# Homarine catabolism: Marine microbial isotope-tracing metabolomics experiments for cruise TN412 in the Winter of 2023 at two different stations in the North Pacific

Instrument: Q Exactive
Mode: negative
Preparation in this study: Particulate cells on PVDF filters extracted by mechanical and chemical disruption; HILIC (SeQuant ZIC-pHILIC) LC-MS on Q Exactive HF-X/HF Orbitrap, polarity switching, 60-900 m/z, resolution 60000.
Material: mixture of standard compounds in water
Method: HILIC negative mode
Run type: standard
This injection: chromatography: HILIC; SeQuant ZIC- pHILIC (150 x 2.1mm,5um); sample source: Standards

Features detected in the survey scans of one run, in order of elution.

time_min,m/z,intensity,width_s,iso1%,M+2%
1.39,111.019,4.5e4,5,-,-
1.39,221.154,3.3e4,8,-,-
1.40,283.629,4.0e4,12,-,-
1.40,123.961,2.5e4,25,-,-
1.42,150.030,1.2e5,10,-,-
1.42,61.027,7.5e4,19,-,-
1.42,72.008,4.1e4,7,-,-
1.42,82.960,3.7e4,16,-,-
1.47,263.939,7.7e4,8,-,-
1.47,323.063,6.8e4,6,-,-
1.47,239.060,3.7e4,9,-,-
1.47,76.990,3.6e4,10,-,-
1.47,61.008,2.8e4,6,-,-
1.48,61.017,2.0e5,6,-,-
1.48,151.023,9.6e4,9,-,-
1.48,157.011,4.1e4,26,-,-
1.48,211.278,4.1e4,28,-,-
1.48,123.915,2.7e4,9,-,-
1.50,265.937,6.8e4,8,-,-
1.50,145.122,3.7e4,21,-,-
1.54,333.156,5.3e4,9,-,-
1.56,117.018,4.0e4,49,-,-
1.56,90.970,3.9e4,28,-,-
1.56,239.113,3.6e4,12,-,-
1.56,144.975,3.2e4,15,-,-
1.56,99.044,2.8e4,11,-,-
1.61,171.138,9.6e4,9,-,-
1.61,149.009,4.6e4,9,-,-
1.62,78.918,6.3e4,14,-,-
1.62,311.169,5.6e4,37,-,-
1.62,148.112,4.6e4,13,-,-
1.62,227.007,3.2e4,6,-,-
1.62,239.107,3.0e4,15,-,-
1.64,339.904,5.8e4,24,-,-
1.64,171.102,4.0e4,17,-,-
1.64,109.941,3.3e4,23,-,-
1.65,321.146,1.2e5,19,-,-
1.65,101.980,2.5e4,11,-,-
1.67,317.124,1.9e5,9,-,-
1.67,175.097,1.0e5,9,-,-
